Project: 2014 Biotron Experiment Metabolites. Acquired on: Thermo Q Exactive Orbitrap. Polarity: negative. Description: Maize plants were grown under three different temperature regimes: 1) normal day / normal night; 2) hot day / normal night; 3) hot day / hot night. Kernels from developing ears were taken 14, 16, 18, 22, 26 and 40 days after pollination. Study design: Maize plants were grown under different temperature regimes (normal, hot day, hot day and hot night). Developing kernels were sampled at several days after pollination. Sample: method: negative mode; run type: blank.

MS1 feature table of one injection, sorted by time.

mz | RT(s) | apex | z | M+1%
770.571 | 951 | 1.5e4 | - | -
100.961 | 951 | 8.8e4 | - | -
239.060 | 951 | 6.4e4 | - | -
313.078 | 951 | 3.4e4 | - | -
581.139 | 952 | 1.8e4 | 1 | 26
144.977 | 952 | 9.2e4 | - | -
113.011 | 953 | 1.6e4 | - | -
713.496 | 953 | 2.6e4 | - | -
111.007 | 954 | 5.9e4 | - | -
766.538 | 954 | 1.6e4 | - | -
895.551 | 954 | 1.1e5 | - | -
113.012 | 954 | 1.6e4 | - | -
175.062 | 954 | 1.5e4 | - | -
712.493 | 955 | 3.6e4 | - | -
144.977 | 955 | 8.0e4 | - | -
118.924 | 955 | 5.7e4 | - | -
100.961 | 956 | 9.3e4 | - | -
122.025 | 956 | 1.7e4 | - | -
112.960 | 956 | 1.6e4 | - | -
112.972 | 957 | 4.8e4 | - | -
140.035 | 957 | 2.5e4 | - | -
487.401 | 957 | 3.2e4 | - | -
892.548 | 957 | 1.6e4 | - | -
98.955 | 958 | 7.1e4 | - | -
100.967 | 958 | 2.3e4 | - | -
908.560 | 958 | 3.2e4 | 1 | 46
111.007 | 958 | 6.0e4 | - | -
891.547 | 958 | 3.3e4 | - | -
599.077 | 959 | 3.0e4 | 1 | 40
144.923 | 959 | 1.3e5 | - | -
881.477 | 959 | 1.6e4 | - | -
148.919 | 960 | 1.5e4 | - | -
99.925 | 960 | 1.5e4 | - | -
423.178 | 961 | 1.6e4 | - | -
100.933 | 961 | 8.3e4 | - | -
357.190 | 961 | 3.4e4 | - | -
385.939 | 961 | 1.7e4 | - | -
111.007 | 962 | 6.1e4 | - | -
814.493 | 962 | 2.6e4 | - | -
356.186 | 962 | 1.1e5 | - | -
